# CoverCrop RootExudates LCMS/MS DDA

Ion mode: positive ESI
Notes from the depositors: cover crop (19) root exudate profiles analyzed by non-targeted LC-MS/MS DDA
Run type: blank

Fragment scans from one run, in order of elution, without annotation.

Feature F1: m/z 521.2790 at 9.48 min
462.299 100
503.323 96
481.264 66
421.309 61
352.134 53
155.074 50
309.211 49
481.302 49
291.160 48
279.160 47
440.244 47
249.171 46
379.156 41
237.103 40
407.244 40
223.091 39
277.193 39
481.174 39
504.355 39
476.340 38
225.051 37
292.169 37
475.374 37
279.209 36
279.196 35
449.242 35
481.209 35
252.137 34
461.321 33
121.104 31
223.138 31
390.034 30
461.283 30
483.243 30
177.087 28
265.180 28

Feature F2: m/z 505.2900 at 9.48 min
505.284 100
261.146 25
423.140 19
253.149 18
207.109 17
377.273 16
417.299 16
446.267 16
333.205 16
137.060 15
447.269 15
235.129 15
195.070 15
207.096 12
208.081 12
420.283 12
165.104 12
204.107 11
123.038 11
357.244 11
445.255 10
465.240 10
375.245 10
405.270 10
469.293 10
293.140 10
187.154 10
487.322 10
336.329 9
487.304 9
296.915 9
193.062 9
445.283 9
139.083 9
448.317 9
461.284 9

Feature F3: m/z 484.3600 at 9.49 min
133.086 100
89.060 68
177.113 29
327.204 16
283.179 8
141.170 7
239.150 4
90.065 4
141.161 3
85.101 3
117.095 3
134.087 2
221.141 2
87.044 2
195.124 2

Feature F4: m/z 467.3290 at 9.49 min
133.085 100
89.059 74
177.115 22
427.268 15
407.232 12
181.084 10
137.055 10
409.229 9
99.114 9
283.160 9
87.044 8
151.149 8
123.085 8
295.109 7
95.089 7
351.246 7
449.324 7
392.231 7
134.089 6
119.088 6
404.697 6
421.265 6
281.153 6
311.193 5
219.111 5
283.176 5
213.154 5
347.683 5
405.303 5
422.083 5
137.142 4
223.103 4
133.106 4
165.159 4
233.150 4
357.319 4

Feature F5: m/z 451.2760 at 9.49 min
319.225 100
451.278 99
391.289 88
377.268 81
123.121 65
363.257 62
392.257 62
119.090 52
377.329 50
135.118 49
433.294 48
292.254 48
253.143 41
193.166 38
411.226 38
374.275 35
433.357 35
410.238 34
123.077 33
210.015 33
335.182 33
393.288 32
138.066 32
337.178 32
393.318 32
393.162 31
415.232 31
107.084 29
321.137 29
392.282 29
415.286 29
109.102 28
207.140 28
333.242 28
349.317 28
193.095 27

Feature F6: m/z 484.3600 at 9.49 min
133.086 100
89.060 67
177.113 22
327.202 16
141.162 6
134.092 5
71.089 4
239.147 4
85.101 4
283.177 3
134.085 3
131.075 3
90.064 2
195.124 2
221.141 2

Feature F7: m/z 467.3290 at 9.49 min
133.085 100
89.060 83
133.094 28
392.203 13
107.094 11
407.246 10
177.111 10
153.051 10
183.068 9
279.160 9
85.105 8
151.106 8
178.118 8
166.091 7
238.130 7
138.068 7
123.075 6
86.108 6
177.120 6
83.089 6
381.185 6
409.214 6
163.122 6
289.216 6
431.238 6
363.277 6
408.244 6
87.049 5
127.075 5
427.238 5
90.066 5
169.089 5
295.195 5
340.204 5
364.301 5
314.128 5

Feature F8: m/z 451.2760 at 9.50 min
451.272 100
207.141 43
395.213 39
389.343 37
95.094 32
371.299 32
181.085 31
279.194 29
433.343 28
377.256 27
372.275 27
177.093 26
265.186 26
416.252 26
335.217 25
279.162 24
321.208 22
416.283 22
415.269 22
391.254 20
333.235 20
123.080 20
371.161 20
377.270 19
411.258 19
332.172 19
435.212 19
308.263 17
391.176 17
393.212 17
95.047 17
138.061 17
235.140 17
413.234 15
263.203 14
380.271 14

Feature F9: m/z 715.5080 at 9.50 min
117.093 100
175.132 92
117.086 37
700.711 34
233.177 28
118.100 21
115.077 16
133.101 16
157.125 15
291.220 14
367.278 13
175.144 12
59.045 10
566.436 10
656.353 9
234.190 9
563.373 9
427.254 9
173.117 9
391.247 9
144.084 8
715.502 8
325.171 8
118.091 8
403.282 8
692.410 7
697.444 7
700.988 7
97.066 7
515.138 7
136.092 6
299.271 6
357.143 6
679.408 6
277.161 6
314.235 6

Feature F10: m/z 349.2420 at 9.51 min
291.229 100
305.184 14
308.205 12
123.119 11
292.242 9
249.073 9
189.149 8
121.100 8
332.286 7
211.052 7
139.084 6
177.128 6
257.223 6
292.224 5
109.108 5
163.119 5
138.141 4
222.091 4
149.098 4
159.049 4
110.106 4
137.094 4
247.169 4
317.139 4
95.085 3
183.051 3
290.225 3
308.176 3
105.068 3
109.099 3
194.088 3
195.100 3
220.029 3
234.977 3
246.120 3
171.122 3

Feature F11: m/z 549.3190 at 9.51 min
489.304 100
146.117 65
377.235 54
319.179 53
489.331 49
305.190 39
531.337 36
309.184 34
123.047 32
435.294 32
429.281 31
513.241 30
365.271 29
490.330 28
492.339 24
469.069 23
331.235 23
318.166 22
435.273 22
193.087 22
323.146 21
517.346 21
489.279 21
133.096 21
449.285 21
251.205 20
431.273 19
205.099 19
461.276 19
265.104 18
321.163 18
532.372 18
140.090 18
335.220 18
409.230 17
489.253 17

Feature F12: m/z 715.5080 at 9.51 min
117.092 100
175.131 20
115.083 13
59.052 11
59.047 11
233.183 8
175.141 7
291.222 7
99.085 6
551.004 6
133.090 6
115.074 5
233.170 5
598.942 5
560.558 5
675.314 5
221.168 5
480.174 4
482.704 4
675.422 4
481.149 4
368.292 4
215.128 4
570.310 4
275.170 4
307.200 4
411.286 4
511.300 4
530.701 4
159.140 3
318.781 3
394.154 3
400.259 3
497.306 3
251.192 3
316.230 3

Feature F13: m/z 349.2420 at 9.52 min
291.230 100
292.229 18
292.250 5
173.148 3
149.132 3
292.212 3
291.167 3
136.078 3
268.138 2
271.157 2
195.175 2
236.102 2

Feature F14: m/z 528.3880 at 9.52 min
133.086 100
89.060 47
177.113 36
371.231 18
141.164 10
221.138 5
511.381 4
372.238 3
327.214 3
134.089 3
265.164 2
85.106 2
273.240 2

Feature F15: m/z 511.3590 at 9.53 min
133.087 100
89.060 96
177.107 12
123.087 8
211.098 8
123.047 8
119.096 6
177.115 6
303.173 6
243.144 6
193.114 5
451.327 5
424.280 5
117.094 5
263.166 5
239.129 5
358.216 5
73.066 5
411.295 4
141.165 4
409.242 4
494.311 4
451.297 4
103.075 4
81.034 3
250.241 3
421.308 3
489.132 3
169.206 3
264.210 3
282.222 3
99.117 3
171.047 3
281.166 3
271.193 3
280.200 3

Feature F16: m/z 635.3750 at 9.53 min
301.173 100
217.128 88
617.302 77
237.104 72
99.087 64
89.061 57
455.135 56
296.176 55
236.204 54
281.154 54
595.189 51
209.122 48
545.331 46
322.142 44
545.436 44
487.360 43
599.798 43
167.147 38
345.173 38
561.316 38
405.259 37
523.245 37
392.189 36
408.268 36
357.169 34
549.192 34
139.109 33
232.124 32
333.143 32
371.194 31
462.249 31
535.251 31
547.592 31
575.340 31
577.414 31
626.326 31

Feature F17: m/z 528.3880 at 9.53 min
133.086 100
89.060 56
177.113 32
371.229 20
283.180 5
221.140 5
134.092 5
327.203 4
85.102 3
141.161 3
90.063 3
239.150 3
178.116 3
141.171 2

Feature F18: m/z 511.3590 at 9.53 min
133.084 100
89.060 77
89.066 15
133.094 14
511.357 12
177.117 8
123.092 7
85.099 6
134.087 5
419.286 5
109.101 5
139.074 5
471.134 5
475.304 5
131.075 4
265.106 4
287.203 4
449.276 4
197.079 4
366.208 4
430.137 4
433.333 4
471.698 3
321.239 3
471.263 3
211.140 3
477.251 3
465.286 3
175.099 3
177.108 3
87.052 3
91.057 3
115.110 3
466.277 3
287.281 3
71.091 3

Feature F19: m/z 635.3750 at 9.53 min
461.297 100
475.339 92
239.138 90
363.254 82
393.235 79
354.165 77
363.219 76
138.070 71
505.275 71
300.924 69
351.178 69
449.206 69
292.164 68
165.087 65
406.203 63
575.314 61
464.285 60
309.169 58
220.189 56
349.203 55
429.720 55
377.244 52
226.208 52
364.070 50
274.928 48
373.237 48
578.324 48
239.120 47
435.271 47
111.089 45
557.325 45
227.091 44
232.170 44
408.975 44
419.122 44
236.143 42

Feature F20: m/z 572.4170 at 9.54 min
133.086 100
89.060 50
177.112 31
415.254 19
221.138 8
141.163 8
555.414 6
371.229 4
273.243 4
85.100 4
117.089 3
131.070 3
327.204 3
134.092 3
141.172 2
71.084 2
416.267 2
90.062 2

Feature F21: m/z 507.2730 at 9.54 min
447.280 100
447.301 99
449.292 92
467.251 82
433.293 79
489.333 68
351.223 67
277.144 58
287.164 58
121.112 57
447.314 52
193.079 52
284.180 52
255.116 51
275.163 45
236.175 41
97.068 39
293.180 39
445.327 38
446.307 38
153.129 37
193.090 36
448.303 36
181.080 35
261.140 35
277.098 35
319.182 35
407.237 35
490.344 34
490.376 34
377.233 32
471.306 32
361.261 31
156.027 30
176.123 29
209.081 29

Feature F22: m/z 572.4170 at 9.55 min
133.086 100
89.060 38
177.113 31
415.253 22
141.167 8
221.146 5
221.136 5
555.411 5
416.259 4
265.168 3
134.090 3
87.044 3
131.072 2
371.230 2
85.103 2
117.090 2
283.176 2

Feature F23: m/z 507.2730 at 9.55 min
447.306 100
275.175 63
467.199 57
275.164 56
449.346 49
361.228 44
307.191 42
391.251 40
489.322 40
425.223 38
433.296 37
448.326 37
467.257 33
445.332 30
320.229 29
445.376 29
479.203 29
178.104 27
319.150 27
490.329 27
279.151 26
281.052 26
489.277 26
349.238 25
447.278 25
263.208 24
293.171 24
429.288 24
447.264 24
449.287 24
377.229 24
448.281 24
471.270 24
177.090 23
249.117 23
490.473 23

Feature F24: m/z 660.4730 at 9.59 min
133.086 100
177.113 36
89.060 35
643.466 22
503.307 20
221.136 12
141.165 10
273.243 10
265.163 10
644.469 6
415.257 6
87.043 5
131.068 4
131.076 4
161.115 4
459.275 3
371.230 3
221.150 3
117.091 3
134.090 3
90.063 3
267.176 2
239.153 2
397.242 2
141.157 2
97.105 2
142.177 2

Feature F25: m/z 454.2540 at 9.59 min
377.348 100
343.138 94
325.252 85
373.162 73
327.144 64
327.160 64
397.253 49
196.110 45
137.025 43
184.069 43
195.103 43
249.190 43
401.307 42
201.129 41
383.278 41
145.095 37
313.143 37
143.086 33
138.068 32
145.042 32
375.240 31
271.186 30
289.215 30
353.187 30
330.132 28
343.252 28
393.228 28
420.303 28
225.077 27
238.127 27
302.078 27
354.139 27
390.398 27
179.117 26
391.233 26

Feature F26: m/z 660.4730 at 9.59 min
133.086 100
89.060 42
177.113 39
503.304 22
643.460 19
221.140 14
141.164 14
644.464 10
273.242 8
265.167 7
85.100 5
504.306 4
415.255 4
117.090 3
131.070 3
134.090 3
175.094 3
179.125 3
459.276 3
178.115 3
353.221 2

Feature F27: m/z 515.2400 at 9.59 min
350.940 100
347.190 99
279.178 93
497.333 93
351.127 79
360.233 74
497.305 63
433.128 61
409.138 59
91.063 55
254.167 51
408.856 51
387.242 45
413.254 45
497.285 45
109.109 41
193.130 41
213.090 41
357.228 41
393.171 41
361.198 39
184.997 37
187.151 37
454.160 37
497.260 37
289.102 36
402.834 36
121.039 34
123.081 34
427.227 34
470.217 34
268.161 33
280.165 32
432.993 32
442.268 32
456.279 32

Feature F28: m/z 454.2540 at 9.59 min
177.097 100
327.152 78
343.137 70
211.141 67
321.126 67
339.181 67
393.249 66
354.227 65
226.948 57
327.128 57
361.207 52
179.070 45
367.229 41
331.196 40
399.204 39
163.113 37
383.222 37
138.068 36
195.056 36
209.016 35
103.059 34
437.055 34
123.119 32
402.067 32
138.098 30
124.122 28
271.084 28
274.116 28
328.831 28
364.216 28
140.066 27
221.066 27
259.103 27
419.274 27
202.140 26
259.171 26

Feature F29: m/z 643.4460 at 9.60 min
133.086 100
89.057 26
177.113 25
89.063 24
141.162 9
161.128 7
221.140 6
87.044 5
99.117 5
117.100 4
459.304 4
71.090 4
134.086 4
85.102 4
206.171 4
371.197 3
643.455 3
145.085 3
283.171 3
73.064 3
90.059 3
206.845 3
355.195 3
134.091 3
273.247 3
57.073 3
222.138 3
545.238 2
600.386 2
493.188 2
131.060 2
142.170 2
522.054 2
131.066 2
149.138 2
581.303 2

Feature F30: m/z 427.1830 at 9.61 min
210.085 100
409.281 48
363.226 36
121.064 32
121.074 31
133.088 24
105.073 23
261.189 22
317.159 21
210.150 20
409.227 18
312.194 18
345.161 17
123.090 17
259.104 17
353.179 16
279.230 15
301.210 15
97.065 14
219.132 14
259.176 14
177.120 14
123.044 14
257.263 14
119.053 12
135.126 11
161.134 11
371.255 11
103.015 11
147.078 11
155.072 11
185.057 11
204.102 11
210.105 11
402.206 11
126.123 11

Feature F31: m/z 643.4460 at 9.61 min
133.087 100
89.059 52
177.112 28
141.167 15
643.450 10
85.102 9
131.068 7
135.104 6
351.229 6
327.198 5
503.308 4
134.095 4
117.092 4
73.064 4
112.117 4
99.085 3
83.088 3
178.125 3
614.357 3
503.290 3
273.236 3
205.090 3
291.207 3
161.113 3
207.060 2
635.334 2
165.092 2
542.264 2
527.204 2
135.109 2

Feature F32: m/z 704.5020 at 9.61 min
133.086 100
177.112 47
89.060 37
687.493 28
547.332 22
221.138 15
688.493 9
265.161 9
273.245 8
265.174 6
309.190 6
548.342 6
141.165 6
353.214 6
563.504 4
131.071 4
117.091 4
688.471 4
85.100 4
161.118 4
141.159 3
219.126 3
327.203 3
503.308 3
134.090 3
283.178 3
267.179 2
397.247 2
134.099 2

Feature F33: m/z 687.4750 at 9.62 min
133.087 100
89.060 31
177.114 28
141.164 24
185.193 5
221.131 5
177.103 5
85.102 5
87.042 4
134.090 3
264.113 3
221.151 3
222.160 3
266.189 3
629.329 3
309.184 2
630.363 2
687.485 2
265.161 2
131.077 2
283.178 2
580.347 2
273.242 2
629.297 2
139.116 2
223.148 2
117.089 2
161.130 2
175.095 2
402.147 2
515.341 2

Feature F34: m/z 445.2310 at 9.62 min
333.130 100
301.143 61
185.113 40
189.016 29
133.092 20
185.123 18
167.101 12
357.275 12
383.282 11
428.281 10
200.086 10
299.368 10
334.121 10
89.060 10
207.108 10
385.234 10
121.107 9
346.223 9
383.296 9
401.263 9
387.258 9
133.110 9
292.700 9
411.266 8
427.311 8
187.154 8
307.151 8
147.078 8
335.149 8
293.176 7
301.173 7
200.025 7
345.194 7
186.124 7
253.162 7
287.099 7

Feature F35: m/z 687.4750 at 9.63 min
133.086 100
89.061 61
177.112 55
89.055 23
221.141 22
177.124 18
141.164 15
309.187 10
131.074 9
117.088 9
332.105 6
219.133 6
629.314 6
504.322 6
505.210 5
85.107 5
273.241 5
162.118 5
457.215 5
85.098 5
397.232 4
405.195 4
628.403 4
57.067 4
123.043 4
314.088 4
587.294 4
220.114 4
449.268 4
134.093 4
351.177 4
681.403 4
195.110 4
418.251 4
615.329 3
629.287 3

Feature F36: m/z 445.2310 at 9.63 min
185.114 100
333.135 92
301.142 64
133.085 62
385.743 39
163.118 38
182.999 35
189.022 34
334.134 26
185.122 25
89.062 24
278.219 23
121.062 20
428.286 20
123.084 19
374.214 18
333.122 18
121.071 18
165.087 18
401.265 17
363.054 17
137.069 16
292.151 15
335.151 15
295.174 15
90.068 15
135.119 14
201.143 13
235.189 13
346.245 13
89.876 12
170.082 12
193.096 11
268.998 11
399.268 11
189.011 11

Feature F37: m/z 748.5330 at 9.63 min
748.540 100
133.086 56
731.516 36
177.112 35
89.060 19
591.357 19
221.138 17
732.515 17
141.162 9
265.165 9
309.195 8
273.243 7
131.070 6
353.215 5
117.094 4
89.066 4
219.121 3
592.354 3
175.094 3
397.247 3
141.173 3
223.155 3
178.116 2
175.105 2
732.556 2
161.122 2
229.215 2
441.272 2
161.113 2
547.337 2
219.133 1
687.496 1
592.375 1
87.053 1
87.045 1
139.145 1

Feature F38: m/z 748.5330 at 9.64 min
748.542 100
133.086 58
731.513 31
177.113 30
89.060 23
732.513 14
591.355 13
265.167 12
141.164 11
731.535 10
221.138 10
273.241 8
117.089 7
175.098 4
131.070 4
229.213 4
309.187 4
161.116 3
592.354 2
353.222 2
592.381 2
85.101 2
99.119 2
185.193 2
179.126 2
397.241 2
459.278 2
310.197 2
327.201 1
223.151 1
229.224 1

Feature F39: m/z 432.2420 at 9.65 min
311.294 100
312.298 18
415.280 10
235.137 8
345.285 7
373.232 7
345.305 6
312.309 6
345.274 5
279.164 5
287.135 4
372.232 4
371.303 4
374.277 4
374.143 3
415.300 3
371.281 3
279.154 3
414.273 3
331.252 3
319.192 3
391.239 2
351.188 2
391.276 2
303.271 2
139.009 2
359.248 2
163.146 2
375.216 2

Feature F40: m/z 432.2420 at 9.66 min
311.295 100
415.283 23
312.298 15
371.297 11
373.237 7
414.274 6
387.298 5
312.311 5
373.253 4
279.156 4
345.278 4
375.242 3
221.113 3
123.999 3
295.159 3
337.167 3
395.283 3
315.196 3
319.188 3
332.218 3
327.978 2
332.322 2
114.953 2
137.056 2
319.156 2
